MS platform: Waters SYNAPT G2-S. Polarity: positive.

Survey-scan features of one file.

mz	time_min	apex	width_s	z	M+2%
475.156	1.18	5.4e2	6	-	-
256.077	1.18	4.8e2	5	-	-
288.104	1.18	3.8e2	10	-	-
209.129	1.20	6.0e3	3	-	-
198.075	1.20	5.2e3	5	-	-
258.134	1.20	4.5e3	7	1	-
382.149	1.20	2.6e3	5	1	-
146.060	1.20	2.6e3	4	-	-
347.156	1.20	2.3e3	5	-	-
483.121	1.20	1.8e3	6	-	-
242.114	1.20	1.4e3	6	-	-
501.231	1.20	1.1e3	10	-	-
237.087	1.20	1.0e3	6	-	-
202.118	1.20	9.2e2	4	-	-
206.117	1.20	9.1e2	5	-	-
327.164	1.20	7.5e2	8	-	-
198.088	1.20	6.8e2	5	-	-
183.077	1.20	6.4e2	5	-	-
155.118	1.20	3.9e2	5	-	-
205.053	1.21	6.5e3	4	-	-
152.035	1.21	3.8e3	5	-	-
147.046	1.21	3.1e3	4	-	-
294.155	1.21	2.6e3	13	1	-
313.150	1.21	2.5e3	3	-	-
166.086	1.21	2.4e3	5	-	-
152.057	1.21	2.2e3	4	-	-
156.113	1.21	1.8e3	5	-	-
327.101	1.21	1.5e3	5	-	-
114.055	1.21	1.1e3	12	-	-
449.231	1.21	1.1e3	4	-	-
287.069	1.21	8.8e2	10	-	-
302.136	1.21	8.0e2	17	-	-
572.745	1.21	6.9e2	4	-	-
243.098	1.21	5.2e2	8	-	-
265.085	1.23	7.3e3	3	-	-
353.084	1.23	3.0e3	3	-	-
100.076	1.23	2.6e3	14	-	-
169.049	1.23	2.2e3	3	-	-
240.086	1.23	2.1e3	5	-	-
218.102	1.23	1.9e3	5	-	-
219.079	1.23	1.8e3	4	-	-
171.077	1.23	1.6e3	4	-	-
169.061	1.23	1.4e3	5	-	-
235.108	1.23	1.1e3	6	-	-
457.213	1.23	9.7e2	5	-	-
128.071	1.25	7.6e3	4	-	-
301.140	1.25	5.8e3	5	-	-
289.049	1.25	4.8e3	5	-	-
240.036	1.25	4.7e3	3	-	-
243.044	1.25	3.8e3	4	-	-
307.059	1.25	3.6e3	4	-	-
343.161	1.25	3.2e3	4	-	-
122.027	1.25	3.1e3	7	-	-
237.123	1.25	2.8e3	4	-	-
214.108	1.25	1.7e3	3	-	-
271.039	1.25	1.6e3	6	-	-
186.021	1.25	1.3e3	14	-	-
322.186	1.25	1.1e3	4	-	-
261.054	1.25	1.1e3	11	-	-
146.028	1.25	8.2e2	10	-	-
529.225	1.25	7.5e2	4	-	-
303.070	1.25	6.0e2	8	-	-
122.025	1.27	8.0e3	5	-	-
175.087	1.27	6.7e3	3	-	-
173.092	1.27	5.3e3	4	-	-
212.103	1.27	4.7e3	4	-	-
265.155	1.27	2.3e3	5	-	-
142.067	1.27	2.2e3	3	-	-
149.071	1.27	2.2e3	5	-	-
166.098	1.27	1.9e3	5	-	-
469.105	1.27	5.8e2	5	-	-
494.161	1.27	4.1e2	5	-	-
260.149	1.28	6.9e3	4	-	-
168.066	1.28	4.6e3	4	-	-
456.207	1.28	4.6e3	8	1	-
333.113	1.28	2.5e3	4	1	-
600.261	1.28	2.1e3	4	1	-
181.134	1.28	1.0e3	8	-	-
290.124	1.28	6.5e2	11	-	-
161.070	1.28	4.4e2	7	-	-
226.069	1.30	4.1e3	4	-	-
162.022	1.30	4.0e3	5	-	-
478.227	1.30	2.2e3	3	-	-
288.202	1.30	1.9e3	8	-	-
414.197	1.30	1.9e3	10	-	-
356.181	1.30	1.4e3	9	-	-
116.017	1.30	9.6e2	6	-	-
228.134	1.30	8.1e2	3	-	-
384.188	1.30	7.9e2	6	-	-
422.249	1.30	4.5e2	10	-	-
228.086	1.32	1.9e3	8	-	-
167.118	1.32	1.7e3	4	-	-
121.065	1.32	1.7e3	4	-	-
354.080	1.32	8.9e2	4	-	-
333.165	1.32	7.3e2	6	-	-
246.133	1.32	6.9e2	5	-	-
161.071	1.33	7.8e3	5	-	-
198.076	1.33	7.7e3	5	-	-
233.113	1.33	7.7e3	4	-	-
226.118	1.33	6.8e3	4	-	-
160.077	1.33	5.1e3	5	-	-
187.108	1.33	4.9e3	7	-	-
272.124	1.33	4.7e3	5	-	-
195.077	1.33	4.4e3	6	-	-
293.114	1.33	3.9e3	6	-	-
393.136	1.33	2.7e3	5	-	-
152.071	1.33	2.5e3	8	-	-
325.140	1.33	2.2e3	6	-	-
188.092	1.33	2.2e3	9	-	-
357.176	1.33	1.8e3	9	-	-
241.082	1.33	1.7e3	5	-	-
134.060	1.33	1.6e3	7	-	-
289.087	1.33	1.4e3	13	-	-
572.265	1.33	1.2e3	5	-	-
177.066	1.33	9.1e2	8	-	-
430.169	1.33	7.6e2	5	-	-
186.076	1.33	7.5e2	8	-	-
308.134	1.33	5.8e2	6	-	-
174.149	1.35	5.7e3	5	-	-
132.012	1.35	5.6e3	4	-	-
201.073	1.35	4.8e3	6	-	-
265.085	1.35	4.6e3	4	-	-
296.161	1.35	4.1e3	5	-	-
176.038	1.35	4.0e3	8	-	-
399.126	1.35	3.3e3	7	-	-
145.050	1.35	2.3e3	5	-	-
179.071	1.35	1.7e3	5	-	-
241.131	1.35	7.7e2	9	-	-
210.076	1.38	8.0e3	4	-	-
584.267	1.38	7.9e3	5	-	-
217.118	1.38	5.5e3	5	-	-
211.108	1.38	5.0e3	8	-	-
195.113	1.38	5.0e3	7	-	-
167.082	1.38	4.8e3	6	-	-
251.103	1.38	4.7e3	7	-	-
175.108	1.38	4.7e3	4	-	-
198.112	1.38	4.3e3	5	-	-
217.191	1.38	3.6e3	6	-	-
238.118	1.38	3.6e3	6	-	-
286.176	1.38	3.5e3	6	-	-
130.087	1.38	2.8e3	5	-	-
167.071	1.38	2.7e3	7	-	-
185.092	1.38	2.7e3	4	-	-
191.082	1.38	2.5e3	8	-	-
135.030	1.38	2.4e3	6	-	-
171.113	1.38	2.4e3	10	-	-
194.081	1.38	2.1e3	12	-	-
241.118	1.38	1.9e3	14	-	-
209.128	1.38	1.8e3	6	-	-
195.066	1.38	1.6e3	13	-	-
223.108	1.38	1.4e3	7	-	-
284.131	1.38	1.4e3	15	-	-
109.029	1.38	1.2e3	8	-	-
253.119	1.38	9.3e2	6	-	-
288.107	1.38	7.8e2	8	-	-
270.100	1.38	7.4e2	9	-	-
240.134	1.38	6.2e2	9	-	-
310.137	1.38	5.9e2	11	-	-
136.062	1.40	7.6e3	5	-	-
136.040	1.40	4.0e3	6	-	-
174.092	1.40	3.7e3	4	-	-
301.085	1.40	2.9e3	6	-	-
310.176	1.40	2.9e3	8	-	-
216.086	1.40	2.5e3	6	-	-
125.071	1.40	1.6e3	8	-	-
259.129	1.40	1.5e3	7	-	-
159.077	1.40	1.3e3	4	-	-
141.055	1.40	1.3e3	9	-	-
231.081	1.40	1.2e3	7	-	-
192.066	1.40	1.2e3	11	-	-
148.076	1.40	9.1e2	10	-	-
260.113	1.40	7.3e2	9	-	-
598.282	1.41	7.3e3	5	1	-
196.097	1.41	6.0e3	4	-	-
268.165	1.41	5.9e3	8	-	-
118.087	1.41	5.2e3	4	-	-
170.082	1.41	4.8e3	4	-	-
230.102	1.41	4.4e3	4	-	-
289.049	1.41	3.7e3	6	-	-
272.113	1.41	3.6e3	9	-	-
162.022	1.41	3.3e3	5	-	-
243.043	1.41	3.2e3	6	-	-
307.059	1.41	3.1e3	6	-	-
383.192	1.41	2.6e3	4	-	-
198.124	1.41	2.4e3	6	-	-
236.067	1.41	2.1e3	7	-	-
284.159	1.41	1.9e3	7	-	-
168.102	1.41	1.9e3	9	-	-
258.097	1.41	9.6e2	7	-	-
308.113	1.41	7.6e2	10	-	-
270.147	1.41	7.4e2	13	-	-
279.099	1.43	7.4e3	6	-	-
163.087	1.43	6.1e3	4	-	-
212.091	1.43	5.4e3	6	-	-
553.262	1.43	5.2e3	4	-	-
150.058	1.43	4.3e3	4	-	-
247.108	1.43	3.8e3	3	-	-
213.087	1.43	3.6e3	4	-	-
269.113	1.43	1.4e3	13	-	-
336.119	1.43	1.3e3	5	-	-
156.078	1.43	1.2e3	12	-	-
148.061	1.43	8.3e2	9	-	-
290.150	1.45	8.0e3	5	1	-
311.073	1.45	7.7e3	5	-	-
171.065	1.45	6.7e3	3	-	-
122.060	1.45	4.9e3	4	-	-
180.102	1.45	4.9e3	4	-	-
296.160	1.45	3.7e3	4	-	-
215.139	1.45	3.3e3	10	-	-
250.107	1.45	2.8e3	4	-	-
245.096	1.45	2.5e3	9	-	-
294.181	1.45	2.3e3	11	-	-
200.092	1.45	1.6e3	20	-	-
261.089	1.45	1.2e3	7	-	-
111.044	1.45	1.1e3	13	-	-
358.113	1.45	7.4e2	11	-	-
387.177	1.45	7.3e2	12	-	-
292.118	1.47	7.8e3	6	-	-
328.139	1.47	6.3e3	3	1	-
178.086	1.47	4.7e3	4	-	-
204.069	1.47	4.6e3	6	-	-
264.123	1.47	3.0e3	3	-	-
312.156	1.47	2.3e3	5	-	-
222.079	1.47	2.3e3	4	-	-
101.060	1.47	1.7e3	11	-	-
279.094	1.47	1.5e3	25	-	-
418.171	1.47	1.4e3	13	-	-
257.059	1.47	1.0e3	6	-	-
132.080	1.47	9.6e2	12	-	-
233.093	1.47	7.8e2	21	-	-
209.092	1.48	7.7e3	6	-	-
271.129	1.48	6.7e3	3	-	-
256.118	1.48	5.3e3	5	-	-
194.118	1.48	5.3e3	4	-	-
323.160	1.48	4.5e3	7	-	-
190.087	1.48	4.3e3	6	-	-
112.076	1.48	3.9e3	5	-	-
180.067	1.48	3.3e3	4	-	-
164.071	1.48	3.2e3	4	-	-
262.165	1.48	2.7e3	5	-	-
139.039	1.48	2.0e3	9	-	-
182.118	1.48	1.5e3	14	-	-
681.323	1.48	1.4e3	5	-	-
230.048	1.48	1.3e3	5	-	-
357.214	1.48	1.2e3	7	-	-
175.087	1.48	1.1e3	6	-	-
272.160	1.48	1.1e3	4	-	-
273.111	1.48	8.6e2	9	-	-
354.167	1.48	5.9e2	9	-	-
196.097	1.50	7.4e3	4	-	-
375.223	1.50	6.9e3	4	-	-
225.123	1.50	6.6e3	6	-	-
309.144	1.50	6.1e3	6	-	-
183.065	1.50	5.6e3	5	-	-
313.139	1.50	5.2e3	4	-	-
165.055	1.50	5.0e3	9	-	-
142.087	1.50	4.9e3	5	-	-
124.076	1.50	4.7e3	4	-	-
126.055	1.50	4.1e3	10	-	-
199.144	1.50	4.0e3	3	-	-
200.129	1.50	3.7e3	4	-	-
159.029	1.50	3.4e3	7	-	-
360.128	1.50	2.7e3	6	-	-
176.071	1.50	2.6e3	8	-	-
257.149	1.50	2.4e3	8	-	-
390.138	1.50	2.4e3	4	-	-
113.060	1.50	1.7e3	6	-	-
179.118	1.50	1.3e3	16	-	-
404.151	1.50	1.2e3	5	-	-
134.097	1.50	9.0e2	6	-	-
136.076	1.52	6.3e3	4	-	-
170.081	1.52	5.2e3	6	-	-
340.186	1.52	4.1e3	4	-	-
183.077	1.52	3.8e3	4	-	-
272.124	1.52	3.4e3	4	-	-
326.171	1.52	3.0e3	5	-	-
249.124	1.52	2.6e3	6	-	-
138.092	1.52	2.5e3	7	-	-
214.108	1.52	2.1e3	9	-	-
224.092	1.52	1.9e3	24	-	-
240.086	1.52	1.7e3	13	-	-
232.118	1.52	1.7e3	4	-	-
298.175	1.52	1.3e3	7	-	-
324.155	1.52	1.1e3	11	-	-
330.166	1.52	9.7e2	10	-	-
167.082	1.53	6.9e3	3	-	-
336.155	1.53	6.4e3	3	-	-
154.086	1.53	4.8e3	4	-	-
296.161	1.53	4.5e3	4	-	-
295.165	1.53	3.5e3	11	-	-
216.087	1.53	3.3e3	5	-	-
280.085	1.53	3.2e3	6	-	-
282.181	1.53	2.7e3	7	-	-
327.154	1.53	2.2e3	5	-	-
238.107	1.53	2.1e3	13	-	-
193.097	1.53	2.1e3	11	-	-
165.102	1.53	1.9e3	6	-	-
153.055	1.53	1.8e3	8	-	-
222.076	1.53	1.7e3	10	-	-
139.087	1.53	1.2e3	8	-	-
293.149	1.53	9.4e2	11	-	-
300.192	1.53	8.4e2	8	-	-
151.087	1.55	5.1e3	4	-	-
327.069	1.55	3.2e3	3	-	-
331.149	1.55	2.9e3	7	-	-
107.049	1.55	2.6e3	5	-	-
114.066	1.55	2.4e3	28	-	-
292.084	1.55	1.8e3	5	-	-
173.129	1.55	1.2e3	9	-	-
312.106	1.55	1.1e3	5	-	-
250.071	1.55	9.7e2	6	-	-
154.098	1.57	4.8e3	5	-	-
315.155	1.57	3.8e3	4	-	-
152.107	1.57	3.7e3	5	-	-
263.139	1.57	3.5e3	8	-	-
179.082	1.57	3.1e3	5	-	-
174.092	1.57	2.2e3	7	-	-
266.103	1.57	2.1e3	5	-	-
218.047	1.57	1.8e3	5	-	-
227.091	1.57	1.6e3	5	-	-
166.050	1.57	1.1e3	16	-	-
289.085	1.57	9.4e2	4	-	-
195.113	1.59	6.4e3	7	-	-
243.134	1.59	6.4e3	4	-	-
245.149	1.59	6.1e3	6	-	-
140.107	1.59	5.5e3	4	-	-
224.128	1.59	3.3e3	3	-	-
349.139	1.59	2.1e3	4	-	-
153.066	1.59	1.7e3	8	-	-
333.148	1.59	1.7e3	7	-	-
151.076	1.59	1.6e3	12	-	-
296.196	1.59	1.5e3	6	-	-
269.112	1.59	1.5e3	6	-	-
222.113	1.59	1.5e3	21	-	-
326.207	1.59	9.2e2	9	-	-
126.023	1.59	8.8e2	4	-	-
235.144	1.59	7.4e2	8	-	-
132.102	1.60	6.7e3	7	-	-
286.140	1.60	5.9e3	6	-	-
186.113	1.60	3.5e3	6	-	-
251.102	1.60	3.2e3	4	-	-
165.093	1.60	3.0e3	7	-	-
241.071	1.60	2.9e3	3	-	-
174.057	1.60	2.7e3	7	-	-
306.144	1.60	2.5e3	10	-	-
164.107	1.60	2.3e3	6	-	-
206.083	1.60	2.0e3	4	-	-
335.165	1.60	1.4e3	10	-	-
193.133	1.60	1.4e3	9	-	-
141.103	1.60	7.3e2	5	-	-
205.097	1.62	7.8e3	5	-	-
206.118	1.62	7.4e3	5	-	-
236.092	1.62	7.1e3	6	-	-
151.039	1.62	6.5e3	4	-	-
213.124	1.62	6.0e3	5	-	-
255.134	1.62	5.7e3	5	-	-
198.124	1.62	4.6e3	6	-	-
179.070	1.62	4.4e3	5	-	-
197.092	1.62	4.3e3	7	-	-
118.065	1.62	3.7e3	5	-	-
237.123	1.62	2.8e3	13	-	-
250.144	1.62	2.6e3	9	-	-
223.144	1.62	2.6e3	9	-	-
294.144	1.62	2.3e3	8	-	-
197.080	1.62	1.7e3	20	-	-
183.102	1.62	9.8e2	15	-	-
213.160	1.62	7.8e2	9	-	-
207.065	1.65	5.8e3	8	-	-
313.139	1.65	4.8e3	6	-	-
130.050	1.65	4.0e3	12	-	-
198.076	1.65	4.0e3	6	-	-
140.071	1.65	3.4e3	6	-	-
164.038	1.65	2.4e3	7	-	-
277.118	1.65	2.4e3	11	-	-
162.092	1.65	2.0e3	6	-	-
422.201	1.65	1.8e3	4	-	-
218.084	1.65	1.5e3	7	-	-
242.139	1.65	1.5e3	5	-	-
221.128	1.65	1.5e3	6	-	-
147.079	1.65	1.2e3	7	-	-
202.087	1.65	1.2e3	6	-	-
119.049	1.65	7.6e2	10	-	-
156.102	1.67	7.4e3	7	-	-
219.115	1.67	5.3e3	5	-	-
287.160	1.67	4.6e3	6	-	-
155.070	1.67	4.1e3	5	-	-
253.155	1.67	3.9e3	5	-	-
239.139	1.67	3.6e3	5	-	-
261.144	1.67	3.1e3	8	-	-
241.154	1.67	3.1e3	8	-	-
247.108	1.67	3.0e3	8	-	-
178.086	1.67	2.9e3	5	-	-
123.044	1.67	2.8e3	6	-	-
290.105	1.67	2.0e3	6	-	-
263.102	1.67	1.8e3	10	-	-
282.145	1.67	1.4e3	7	-	-
152.071	1.68	5.0e3	5	-	-
110.060	1.68	3.1e3	7	-	-
207.113	1.68	2.7e3	18	-	-
183.113	1.68	2.5e3	12	-	-
